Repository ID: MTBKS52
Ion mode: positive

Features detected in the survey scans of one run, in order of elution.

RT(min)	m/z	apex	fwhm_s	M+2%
4.37	536.220	3.6e1	6	-
4.37	518.221	2.7e1	5	-
4.38	426.023	2.5e1	3	-
4.38	110.022	1.6e1	3	-
4.39	779.180	5.0e1	2	-
4.39	105.035	4.9e1	3	-
4.39	756.183	3.7e1	3	-
4.39	408.017	3.1e1	3	-
4.40	202.090	4.3e1	3	-
4.41	771.207	5.5e1	3	-
4.41	841.119	3.6e1	6	-
4.41	809.176	2.8e1	4	-
4.41	840.122	4.2e1	5	-
4.41	651.629	3.7e1	3	-
4.41	177.053	1.4e1	6	-
4.42	819.193	5.8e1	3	-
4.42	627.963	5.7e1	4	-
4.42	1304.253	5.4e1	4	-
4.42	1249.341	4.6e1	3	-
4.42	663.129	4.2e1	6	-
4.42	465.140	1.8e1	3	-
4.42	990.166	1.3e1	3	-
4.43	683.096	2.0e1	4	-
4.43	725.142	1.5e1	4	-
4.44	219.103	4.2e1	3	-
4.44	559.058	2.6e1	4	-
4.44	804.086	2.5e1	4	-
4.45	579.166	5.9e1	4	-
4.46	804.430	3.2e1	4	-
4.46	114.965	1.4e1	3	-
4.49	736.736	2.9e1	5	-
4.50	536.227	4.2e1	4	-
4.51	801.220	6.6e1	4	-
4.52	111.985	2.4e1	13	-
4.53	682.137	6.7e1	2	-
4.53	279.171	6.6e1	3	-
4.54	579.173	7.0e1	7	-
4.54	699.134	1.5e1	4	-
4.55	171.994	1.6e1	7	-
4.56	756.329	1.5e1	6	-
4.57	114.968	1.4e1	3	-
4.57	128.952	6.4e1	21	-
4.57	758.198	2.6e1	4	-
4.58	186.957	4.1e1	9	-
4.58	112.015	2.4e1	10	-
4.59	115.963	1.6e1	6	-
4.62	159.963	1.4e1	15	-
4.63	378.100	3.3e1	3	-
4.63	163.132	5.5e1	3	-
4.64	669.158	6.4e1	3	-
4.65	543.179	6.9e1	4	-
4.65	559.158	2.7e1	4	-
4.65	404.156	1.2e1	4	-
4.66	312.127	6.0e1	4	-
4.66	759.209	3.1e1	2	-
4.68	578.161	2.2e1	7	-
4.68	165.055	6.3e1	3	-
4.68	788.211	4.6e1	5	-
4.70	111.980	2.1e1	4	-
4.70	522.207	1.3e1	4	-
4.71	113.964	6.9e1	19	-
4.71	100.508	1.3e1	5	-
4.73	316.047	1.7e1	5	-
4.74	831.236	5.6e1	6	-
4.74	171.994	1.4e1	9	-
4.75	656.190	2.4e1	3	-
4.76	479.117	4.1e1	3	-
4.76	112.017	1.9e1	14	-
4.78	115.969	1.9e1	3	-
4.79	186.957	4.4e1	15	-
4.79	111.983	2.0e1	9	-
4.79	677.195	1.4e1	5	-
4.80	577.155	6.2e1	7	-
4.80	115.964	1.4e1	8	-
4.80	182.956	1.3e1	7	-
4.80	787.177	1.3e1	4	-
4.82	115.964	1.4e1	8	-
4.84	165.057	4.2e1	3	-
4.84	448.095	1.5e1	3	-
4.84	679.095	4.3e1	2	-
4.84	334.987	1.5e1	3	-
4.84	231.047	1.4e1	3	-
4.85	828.135	3.0e1	6	-
4.85	1104.188	1.9e1	3	-
4.86	800.207	4.6e1	4	-
4.86	1571.428	4.5e1	2	-
4.86	763.190	3.8e1	4	-
4.86	812.667	3.5e1	4	-
4.86	195.062	3.3e1	4	-
4.86	1626.377	2.6e1	4	-
4.86	857.156	2.3e1	3	-
4.87	1595.342	6.0e1	4	-
4.87	1541.408	5.2e1	4	-
4.87	649.096	3.8e1	5	-
4.87	1543.418	3.6e1	2	-
4.87	1263.335	3.5e1	2	-
4.87	433.124	1.9e1	5	-
4.87	786.186	1.3e1	2	-
4.88	799.180	4.2e1	2	-
4.88	798.150	3.6e1	2	-
4.89	413.066	4.6e1	5	-
4.89	648.071	4.5e1	5	-
4.89	829.138	2.0e1	3	-
4.89	870.109	1.6e1	2	-
4.90	169.976	1.6e1	7	-
4.91	641.186	1.2e1	5	-
4.92	577.144	4.5e1	4	-
4.92	114.969	1.7e1	6	-
4.92	110.018	1.6e1	3	-
4.92	171.989	1.6e1	3	-
4.93	677.195	4.0e1	3	-
4.93	115.964	2.3e1	6	-
4.94	851.257	2.4e1	4	-
4.94	100.507	1.7e1	10	-
4.95	384.184	3.3e1	4	-
4.95	420.069	2.8e1	2	-
4.95	579.162	3.1e1	5	-
4.95	389.141	2.5e1	4	-
4.95	742.189	2.1e1	3	-
4.97	355.119	5.2e1	4	-
4.97	141.959	4.8e1	10	-
4.98	393.202	1.2e1	4	-
4.99	111.982	2.1e1	9	-
4.99	145.931	1.9e1	6	-
5.00	186.957	4.4e1	4	-
5.00	154.992	1.5e1	6	-
5.01	595.164	4.4e1	3	-
5.01	143.952	1.4e1	5	-
5.01	510.235	7.0e1	4	-
5.02	594.269	7.1e1	16	-
5.02	515.180	5.0e1	5	-
5.02	569.313	4.8e1	4	-
5.02	207.099	3.8e1	3	-
5.02	189.092	3.6e1	3	-
5.02	546.117	2.5e1	5	-
5.03	209.153	5.0e1	4	-
5.03	371.196	3.1e1	4	-
5.03	661.183	2.7e1	3	-
5.03	145.925	1.2e1	5	-
5.04	738.099	2.4e1	3	-
5.04	171.993	1.5e1	5	-
5.05	493.138	2.8e1	4	-
5.05	331.077	2.8e1	4	-
5.06	656.189	2.3e1	3	-
5.06	610.184	3.0e1	3	-
5.08	115.966	2.1e1	18	-
5.09	510.129	2.3e1	3	-
5.11	626.169	6.5e1	4	-
5.12	744.212	1.4e1	4	-
5.13	552.256	3.0e1	4	-
5.13	158.004	1.7e1	6	-
5.14	191.139	3.2e1	3	-
5.14	569.182	2.0e1	4	-
5.15	787.216	5.6e1	3	-
5.17	793.190	1.7e1	3	-
5.17	114.974	1.6e1	3	-
5.17	186.957	5.3e1	9	-
5.18	799.168	5.4e1	3	-
5.18	169.978	2.0e1	9	-
5.20	503.190	2.9e1	4	-
5.20	111.983	1.6e1	8	-
5.21	433.113	2.6e1	4	-
5.21	112.961	1.8e1	7	-
5.22	404.147	1.3e1	3	-
5.22	786.206	1.2e1	2	-
5.23	105.034	3.5e1	3	-
5.25	117.934	1.2e1	4	-
5.26	891.180	4.5e1	3	-
5.27	862.184	1.5e1	4	-
5.28	141.962	5.4e1	4	-
5.28	830.187	3.3e1	6	-
5.28	877.167	1.8e1	4	-
5.28	112.954	1.8e1	5	-
5.28	634.076	1.4e1	4	-
5.28	988.275	5.7e1	4	-
5.28	112.012	2.1e1	10	-
5.29	1041.184	4.2e1	3	-
5.29	525.124	3.5e1	4	-
5.29	713.243	1.8e1	3	-
5.29	497.391	1.5e1	2	-
5.30	522.251	4.4e1	4	-
5.30	101.061	2.3e1	4	-
5.30	509.134	1.8e1	7	-
5.32	469.045	2.3e1	4	-
5.33	757.194	3.8e1	5	-
5.34	507.114	5.9e1	4	-
5.34	515.144	2.9e1	3	-
5.34	171.993	1.3e1	4	-
5.34	137.095	2.6e1	3	-
5.35	424.117	4.7e1	3	-
5.36	195.139	5.5e1	4	-
5.36	409.160	2.8e1	3	-
5.37	113.964	7.1e1	36	-
5.39	867.257	1.5e1	4	-
5.39	236.942	1.3e1	2	-
5.39	186.956	4.5e1	5	-
5.40	520.228	5.3e1	6	-
5.40	158.000	1.6e1	4	-
5.41	185.114	1.7e1	3	-
5.41	112.960	1.5e1	5	-
